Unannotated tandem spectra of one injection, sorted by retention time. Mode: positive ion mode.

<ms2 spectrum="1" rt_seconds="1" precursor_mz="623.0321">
<x>623.030 540.005 558.017 477.989 393.971 475.994 415.970 413.975 541.006 455.988 331.952 290.928 416.972 353.954 269.940 457.986 559.018 351.963 478.980 520.016 542.007 206.967 394.972 373.965 371.961 352.015 274.934 477.001 292.920 349.970 414.979 495.994 333.950 311.944 103.004 248.977</x>
<I>100 94 32 32 24 22 21 20 20 19 13 10 8 8 8 8 7 6 6 6 6 5 5 5 5 4 4 4 4 4 4 4 4 4 4 4</I>
</ms2>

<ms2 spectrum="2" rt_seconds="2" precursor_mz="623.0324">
<x>623.033 540.007 477.989 558.018 393.967 475.991 415.973 455.986 331.952 559.019 351.962 353.957 541.007 329.964 413.979 269.935 394.967 333.950 395.970 291.941 457.979 478.983 267.944 520.002 289.947 204.971 287.952 247.937 416.970 433.979 391.986 309.952 496.001 310.995 105.986 332.953</x>
<I>100 98 34 33 27 23 21 19 16 12 11 10 10 8 8 7 7 7 6 6 6 6 5 5 5 5 5 5 5 5 5 5 4 4 4 4</I>
</ms2>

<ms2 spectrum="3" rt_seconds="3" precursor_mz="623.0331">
<x>623.033 540.006 477.991 558.016 475.991 541.007 415.969 455.991 393.970 413.978 331.955 478.993 289.946 290.925 602.029 291.943 311.950 496.001 351.962 353.957 391.974 395.966 287.945 274.936 457.990 249.991 494.003 477.004 248.981</x>
<I>100 84 32 30 30 17 17 14 13 13 11 11 10 8 7 7 7 7 6 6 5 5 5 5 4 4 4 4 4</I>
</ms2>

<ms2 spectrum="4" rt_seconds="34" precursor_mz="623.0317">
<x>623.032 540.006 477.990 558.018 475.993 455.987 541.011 393.970 415.970 413.976 351.960 125.989 291.939 478.986 331.954 289.948 457.987 495.998 416.954 542.006 311.946 352.947 395.969 476.999 290.934 312.950 526.336 602.009 333.954 414.963</x>
<I>100 77 28 25 19 16 15 15 11 11 10 8 8 8 8 7 7 6 6 5 4 4 4 4 4 4 4 4 4 4</I>
</ms2>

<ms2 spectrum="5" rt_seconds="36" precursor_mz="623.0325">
<x>540.006 623.032 477.989 558.018 393.971 455.988 415.971 475.992 413.971 289.943 331.952 541.006 395.967 291.937 519.995 457.980 478.988 329.957 125.994 288.931 190.973 245.934 333.956 351.960 602.022 559.016 373.964 309.950 414.961 394.975 287.945 456.999 246.917 292.929</x>
<I>100 93 47 37 25 21 20 17 13 12 12 9 9 9 9 8 8 7 7 7 7 7 6 6 6 6 5 5 5 5 5 5 4 4</I>
</ms2>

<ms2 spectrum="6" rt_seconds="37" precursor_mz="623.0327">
<x>540.006 623.034 477.989 558.018 393.970 415.975 475.993 455.990 541.006 351.962 457.979 413.980 269.936 331.954 394.973 478.980 164.963 288.937 291.942 329.957 333.950 310.996 185.950 559.028 290.930 309.948 542.005 352.941 495.999 391.977 311.948 458.018 204.977 289.941 597.818 248.979</x>
<I>100 96 41 34 33 29 26 20 20 17 14 13 12 8 8 8 7 6 6 6 6 6 6 6 6 5 5 5 5 5 5 5 5 4 4 4</I>
</ms2>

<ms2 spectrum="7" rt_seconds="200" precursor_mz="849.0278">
<x>308.987 597.017 293.013 271.032 599.019 309.991 315.000 713.916 579.491 258.034 337.205 156.009 619.994 578.997 739.942 581.013 295.007 312.105 446.180 310.986 620.123 586.032 221.161 273.028 294.008 595.012 305.246 808.008 581.522 303.068 740.894 754.958 464.504 534.043 569.480 582.017</x>
<I>100 36 28 21 15 14 14 14 12 11 11 11 11 11 10 10 10 9 9 9 9 9 9 9 9 9 8 8 8 8 8 8 8 8 8 8</I>
</ms2>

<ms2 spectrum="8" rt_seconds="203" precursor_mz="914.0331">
<x>293.014 294.015 115.088 295.010 626.764 644.015 440.946 644.996 706.404 129.051 228.220 818.777 644.112 315.041 417.010 676.444 728.834 796.855 606.990 314.993 296.015 311.023 780.004 805.024 155.950 616.801 632.865 599.871 703.391 752.060 584.944 663.933 849.416 292.255 474.947 552.876</x>
<I>100 16 12 11 11 9 8 8 7 7 7 7 7 7 7 7 7 6 6 6 6 6 6 6 5 5 5 5 5 5 5 5 5 5 5 5</I>
</ms2>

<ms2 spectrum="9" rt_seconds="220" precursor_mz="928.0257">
<x>307.001 309.002 644.001 624.983 606.983 328.984 308.010 645.010 724.033 634.962 261.144 438.874 310.000 608.983 626.988 391.997 646.959 686.915 132.847 652.976 325.007 408.879 483.909 893.918 334.975 690.836 156.084 566.878 644.076 307.926 534.420 775.020 237.876 551.045 610.988 360.984</x>
<I>100 28 14 12 12 11 10 8 6 6 5 5 5 5 5 5 5 5 5 4 4 4 4 4 4 4 4 4 4 4 4 4 4 4 4 4</I>
</ms2>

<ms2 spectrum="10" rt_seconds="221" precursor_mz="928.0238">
<x>307.003 309.001 644.018 308.004 645.006 924.003 644.941 608.971 534.388 132.046 400.008 456.896 309.998 295.007 328.976 566.344 645.924 266.267 514.706 569.044 742.848 802.814 310.997 838.968 330.999 693.645 925.007 524.849 750.954 619.173 307.044 327.008 309.039 626.987 681.940 761.406</x>
<I>100 27 16 15 10 10 9 9 9 8 8 8 7 7 7 7 7 7 7 7 7 7 6 6 6 6 6 6 6 6 6 6 6 6 6 6</I>
</ms2>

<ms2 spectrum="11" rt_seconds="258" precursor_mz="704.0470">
<x>355.043 333.063 356.048 357.049 334.064 335.051 552.992 311.076 195.891 371.089 213.097 663.088 349.030 376.253 395.168 356.105 518.907 444.032 408.927 535.297 644.147 389.023 535.017 115.036 406.987 614.285 356.661 371.016 396.065 458.920 302.134 385.055 557.959 644.005 662.893 355.123</x>
<I>100 43 17 16 14 14 9 9 8 8 8 8 8 8 8 8 8 7 7 7 7 7 6 6 6 6 6 6 6 6 6 6 6 6 6 6</I>
</ms2>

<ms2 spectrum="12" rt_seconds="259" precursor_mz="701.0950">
<x>355.044 333.062 356.045 334.064 357.045 355.126 385.045 311.078 335.065 129.096 393.187 335.156 336.067 367.040 188.890 189.210 358.036 355.163 356.110 605.252 373.047 546.207 133.088 660.117 525.591 328.847 409.075 481.031 661.089 663.092 337.322 355.209 571.972 354.857 358.359 374.062</x>
<I>100 52 29 12 9 6 6 5 4 4 4 3 3 3 3 3 3 3 3 3 3 3 3 3 3 3 3 3 3 2 2 2 2 2 2 2</I>
</ms2>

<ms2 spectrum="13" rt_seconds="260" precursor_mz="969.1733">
<x>659.100 311.081 660.104 333.060 661.102 355.047 657.259 677.120 514.092 540.960 664.095 336.063 373.059 662.095 665.639 513.070 339.069 663.087 571.127 659.004 681.064 609.053 660.188 660.449 681.097 913.061 317.664 678.093 663.128 717.047 670.145 682.090 434.006 314.085 334.071 343.122</x>
<I>100 31 18 18 15 13 8 6 6 6 6 6 6 6 6 6 5 5 5 5 5 5 5 5 5 5 5 5 5 5 4 4 4 4 4 4</I>
</ms2>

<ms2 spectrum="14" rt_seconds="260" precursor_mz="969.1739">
<x>659.099 355.042 333.067 660.100 334.067 312.080 311.081 658.994 661.094 335.064 356.034 661.165 613.527 241.261 655.091 375.063 382.678 505.029 681.087 672.200 686.990 658.168 659.204 915.942 372.937 663.107 349.027 582.917 658.224 736.010 737.921 388.710 326.124 334.877 614.000 679.031</x>
<I>100 34 31 23 18 16 16 16 15 14 12 12 11 11 10 9 9 9 9 9 9 8 8 8 8 8 8 7 7 7 7 7 7 7 7 6</I>
</ms2>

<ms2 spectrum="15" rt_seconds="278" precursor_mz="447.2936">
<x>447.291 117.999 113.113 123.118 149.003 282.138 232.131 256.981 164.930 221.119 311.192 331.147 139.073 214.880 331.194 218.879 345.224 177.036 97.992 142.949 282.322 317.001 321.056 331.893 339.904 183.022 204.981 166.979 354.898 280.984 295.191 408.982 294.843 343.023 359.938 243.073</x>
<I>100 12 11 11 10 10 10 9 8 8 8 8 8 8 8 7 7 7 7 7 7 7 7 7 7 6 6 6 6 6 6 6 5 5 5 5</I>
</ms2>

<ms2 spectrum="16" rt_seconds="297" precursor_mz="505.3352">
<x>505.331 503.315 314.924 340.954 121.020 247.135 385.678 344.066 157.084 233.154 379.171 427.044 227.995 346.819 228.181 317.980 408.184 359.882 339.026 162.046 368.909 406.843 443.877 314.949 188.929 418.982 502.784 338.813 343.009 319.111 314.092 347.930 409.048 342.876</x>
<I>100 14 14 12 12 12 12 11 11 10 9 9 9 9 8 8 8 8 8 8 8 7 7 7 7 7 7 6 6 6 6 6 5 4</I>
</ms2>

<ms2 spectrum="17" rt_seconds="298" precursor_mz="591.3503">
<x>278.190 279.194 233.131 280.198 205.104 105.068 278.240 234.134 91.054 179.086 117.070 269.753 84.079 159.106</x>
<I>100 19 14 6 5 4 4 4 4 3 3 2 2 2</I>
</ms2>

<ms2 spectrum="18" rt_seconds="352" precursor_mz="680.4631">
<x>680.463 203.044 577.898 149.088 513.800 140.066 414.825 536.789 541.020 197.084 537.106 332.262 551.287 607.029 549.091 636.365 335.098 351.148 381.772 678.435 491.962 507.135 160.906 313.004 333.126 302.193 446.876 453.917 635.352 336.118 316.864 421.075 588.266 528.014 563.098 191.179</x>
<I>100 23 18 17 17 16 16 16 15 14 14 14 14 14 14 14 13 13 13 13 13 13 13 13 13 12 12 12 12 12 11 11 11 11 11 10</I>
</ms2>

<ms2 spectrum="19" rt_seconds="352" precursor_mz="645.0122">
<x>336.120 268.097 269.100 314.137 336.186 286.113 314.367 186.038 314.064 342.110 315.140 329.276 270.900 131.004 47.984 126.035 337.120 202.105 551.035 269.196 533.992 496.992</x>
<I>100 27 13 12 3 3 3 3 3 3 3 3 2 2 2 2 2 2 2 2 2 2</I>
</ms2>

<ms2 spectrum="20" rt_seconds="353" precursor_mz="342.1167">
<x>268.095 328.098 286.106 269.102 212.105 342.116 319.093 276.088 314.091 333.105 334.100 294.101 143.096 315.091 339.128 283.104 255.177 256.098 184.112 305.064 268.162 329.113 52.039 258.078 317.088 316.080 337.106 123.113 98.983 173.120 242.113 202.101 285.171 307.019</x>
<I>100 37 19 18 14 14 13 11 10 9 9 9 8 8 7 7 7 7 7 7 6 6 6 6 6 6 6 6 6 6 6 5 5 5</I>
</ms2>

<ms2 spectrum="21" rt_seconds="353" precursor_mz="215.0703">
<x>184.112 212.108 213.108 185.116 181.141 84.994 107.036 113.965 201.066 105.007 190.049 134.009 82.979 141.954 158.064 103.002 156.080 129.075 182.095 111.934 196.114 154.069 167.074</x>
<I>100 83 15 15 11 11 11 10 10 10 10 9 9 9 9 8 8 8 8 8 8 8 8</I>
</ms2>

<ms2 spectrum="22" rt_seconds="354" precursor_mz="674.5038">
<x>314.139 268.096 336.116 117.087 390.102 126.053 291.214 269.098 292.210 315.138 544.939 286.105 334.105 349.266 502.048 656.429 175.133 270.115 388.125 522.878 115.075 656.622 123.038 404.021 118.090 198.048 630.266 233.174 278.895 359.222 287.104 484.337 254.077 516.728 559.984 280.155</x>
<I>100 94 31 29 19 16 15 14 12 12 12 11 11 11 10 10 10 10 10 10 9 9 9 9 9 9 9 8 8 8 8 7 7 7 7 7</I>
</ms2>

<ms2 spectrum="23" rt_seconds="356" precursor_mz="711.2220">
<x>416.102 398.092 336.119 417.106 399.093 337.124 418.101 268.095 416.174 711.220 314.134 402.104 416.974 300.868 258.082 417.028 343.107 404.105 108.029 276.094 333.116 337.183 342.118 416.020 253.045 151.010 268.121 317.034</x>
<I>100 67 31 28 20 13 6 5 4 4 4 3 3 3 2 2 2 2 2 2 2 2 2 2 2 2 2 2</I>
</ms2>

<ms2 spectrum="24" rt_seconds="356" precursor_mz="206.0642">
<x>184.112 185.115 109.874 107.048 148.921 196.111 183.102 82.947 157.086 143.075 163.006 197.112 93.958 193.943 144.979 187.993 202.858</x>
<I>100 62 57 48 48 47 43 41 38 37 35 34 32 32 30 29 28</I>
</ms2>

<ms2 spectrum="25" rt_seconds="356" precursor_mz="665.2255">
<x>352.095 353.098 336.121 354.096 128.981 600.586 284.943 200.241 80.086 351.230 446.015 103.075 313.131 471.142 352.039 373.106 426.214 337.117 344.132 367.048 209.091 356.353 519.779 337.150 351.946 539.154 326.907 425.275 353.151 405.029 595.991 338.118 503.984 609.319 181.080 342.122</x>
<I>100 24 13 11 4 4 3 3 3 3 3 3 3 3 3 3 3 3 3 3 3 3 3 3 3 3 3 3 3 3 3 2 2 2 2 2</I>
</ms2>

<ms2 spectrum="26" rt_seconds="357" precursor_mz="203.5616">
<x>184.112 165.068 185.117 139.052 103.008 150.997 156.077 85.073 200.104 141.070</x>
<I>100 61 61 52 50 49 49 45 43 26</I>
</ms2>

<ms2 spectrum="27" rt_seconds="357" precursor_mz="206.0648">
<x>184.111 163.029 195.107 204.100 196.116 107.050 186.117</x>
<I>100 20 19 18 17 17 14</I>
</ms2>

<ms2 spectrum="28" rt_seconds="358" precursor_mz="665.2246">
<x>352.091 336.123 354.098 353.096 337.119 264.971 290.944 493.277 198.112 352.142 579.447 448.058 485.138 158.034 571.227 523.465 126.952 574.986 401.177 434.081 483.026 345.177 470.124 554.138 406.085 268.103 412.080 243.036 308.082 338.122 201.168 297.141 647.096 608.318 450.072 456.067</x>
<I>100 73 27 26 16 15 14 14 14 14 14 14 13 13 12 12 12 12 12 12 11 11 11 11 10 10 10 10 10 10 9 9 9 9 9 9</I>
</ms2>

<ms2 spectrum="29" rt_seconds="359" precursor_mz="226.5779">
<x>212.107 97.990 213.111 156.076 185.117 97.975 131.973 179.066 184.116 188.882 115.998 148.977 155.975 147.981 217.821 113.960 200.036 157.079 122.145 134.037 200.104</x>
<I>100 28 23 23 21 19 16 15 14 14 14 14 14 13 13 13 12 10 9 8 8</I>
</ms2>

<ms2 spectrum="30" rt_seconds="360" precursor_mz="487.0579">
<x>342.116 333.113 328.102 343.114 319.105 333.209 314.088 336.117 311.877 334.113 305.006 205.257 360.074 333.680 327.364 344.745 342.178 242.117 319.225 340.814 378.149 332.756 153.150 221.043 283.235 286.099 323.108 338.919 374.959 258.083 353.671 333.168 334.160 379.085 320.100 340.924</x>
<I>100 41 11 7 5 5 4 4 3 3 3 3 3 3 3 3 3 2 2 2 2 2 2 2 2 2 2 2 2 2 2 2 2 2 2 2</I>
</ms2>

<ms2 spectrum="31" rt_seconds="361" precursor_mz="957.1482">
<x>336.120 337.126 339.127 167.977 338.118 352.092 338.144 862.041 390.106 396.897 391.112 186.910 652.803 318.664 611.332 755.034 905.109 617.936 386.065 898.744 157.046 568.996 651.321 447.011 924.070 782.093 430.737 720.896 400.067 445.126 528.216 813.926 872.790 656.572 919.151 478.815</x>
<I>100 44 13 12 12 12 11 9 9 9 9 8 8 8 8 8 8 7 7 7 7 7 7 6 6 6 6 6 6 6 6 6 6 5 5 5</I>
</ms2>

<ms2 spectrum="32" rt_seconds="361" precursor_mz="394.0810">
<x>336.121 337.123 294.100 333.383 308.094 127.044 384.056 261.176 166.864 149.024 240.943 328.083 123.120 274.116 242.002 213.121 276.097 295.198 229.929 269.103 292.846 351.059 268.098 274.073 321.192 273.142 145.053 231.155 292.092 316.085 261.854 234.884 163.108 334.153</x>
<I>100 25 19 9 8 8 8 7 7 7 7 7 7 7 7 6 6 6 6 6 6 6 6 5 5 5 5 5 5 5 4 4 4 4</I>
</ms2>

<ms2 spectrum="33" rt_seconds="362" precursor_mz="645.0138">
<x>336.120 314.139 268.096 269.097 337.121 336.182 489.674 315.142 286.113</x>
<I>100 15 13 3 3 3 2 2 2</I>
</ms2>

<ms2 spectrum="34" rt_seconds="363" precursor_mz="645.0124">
<x>336.120 268.100 337.117 405.132 480.965 329.059 335.160 364.846 542.265 315.136 361.898 138.059 242.144 388.121 400.998 407.268 97.991 314.102 248.136 269.106 359.109 367.052 528.800 645.016 604.216 314.139 132.973 293.145 595.088 334.111 348.037 397.043 546.035 568.929 286.102 161.025</x>
<I>100 15 13 9 9 9 9 8 8 8 7 7 7 7 7 7 6 6 6 6 6 6 6 6 6 6 6 6 5 5 5 5 5 5 5 5</I>
</ms2>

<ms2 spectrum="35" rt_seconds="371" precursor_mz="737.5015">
<x>737.504 363.007 146.091 118.095 686.927 86.098 644.007 115.034 442.124 184.078 555.047 247.075 613.054 735.481 126.056 321.156 572.653 256.959 412.912 117.095 261.179 316.079 696.065 164.918 316.818 560.702 156.989 587.871 135.972 545.924 658.887 583.090 626.415 682.485 460.050 641.033</x>
<I>100 16 15 14 14 14 13 12 12 12 11 11 11 11 11 11 11 11 11 10 9 9 9 9 9 9 9 9 8 8 8 8 8 8 8 8</I>
</ms2>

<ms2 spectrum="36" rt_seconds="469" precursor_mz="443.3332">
<x>443.333 173.010 373.232 198.913 205.035 314.696 146.026 135.118 164.923 275.107 346.970 321.284 207.253 256.822 363.219 419.221 359.026 345.284</x>
<I>100 9 9 8 8 7 7 6 6 6 6 5 5 5 5 4 4 3</I>
</ms2>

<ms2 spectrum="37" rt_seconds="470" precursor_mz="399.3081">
<x>399.309 132.962 219.002 265.278 150.066 264.266 277.069 116.965 283.800 191.137 348.252 165.963 341.346</x>
<I>100 13 12 11 10 10 9 8 8 8 7 7 5</I>
</ms2>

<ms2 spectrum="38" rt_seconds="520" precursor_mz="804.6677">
<x>184.074 661.615 804.665 662.627 185.074 191.181 86.097 178.914 125.000 97.117 414.294 402.862 748.508 283.288 785.937 312.262 378.260 712.725 726.574 149.183 682.738 687.625 549.491 690.652 386.896 651.984 685.458 308.319 554.858 709.608 181.085 397.763 353.297 186.087 311.251 446.237</x>
<I>100 14 11 10 8 8 7 7 7 7 7 6 6 6 6 6 6 6 6 6 6 6 6 6 6 5 5 5 5 5 5 5 5 5 5 5</I>
</ms2>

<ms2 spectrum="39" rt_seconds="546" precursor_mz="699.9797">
<x>184.074 185.075 117.090 125.002 61.981 696.546 104.109 258.816 563.502 602.018 56.044 454.294 663.445 291.215 371.008 469.120 183.802 151.804 448.285 642.986 346.970 115.072 325.282 629.328 685.109 699.970 217.991 357.329 216.918 438.923 603.536 697.223 341.206 233.141 331.201 495.358</x>
<I>100 27 27 21 15 14 14 14 14 13 13 13 13 12 12 12 12 12 11 11 11 11 11 10 10 10 10 10 10 10 10 10 10 9 9 9</I>
</ms2>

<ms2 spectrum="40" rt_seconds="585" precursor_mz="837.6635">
<x>837.661 184.073 87.047 258.171 440.244 293.030 656.599 416.206 305.992 186.076 187.100 264.272 125.000 603.395 580.164 649.475 115.072 164.000 794.381 311.216 405.336 759.113 751.427 835.630 355.059 800.387 203.126 578.519 721.466 834.550 301.029 519.311 642.608 782.603 818.633 86.096</x>
<I>100 28 24 22 22 21 21 20 20 17 17 17 16 16 16 16 16 16 16 15 15 15 15 15 15 15 14 14 14 14 14 14 14 14 13 13</I>
</ms2>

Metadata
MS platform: maXis
Preparation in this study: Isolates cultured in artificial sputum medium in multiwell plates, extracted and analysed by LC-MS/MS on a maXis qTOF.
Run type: pooled QC
Study: CF Strains ASM Media
Keywords: Cystic Fibrosis, isolates, pathogen
Accession: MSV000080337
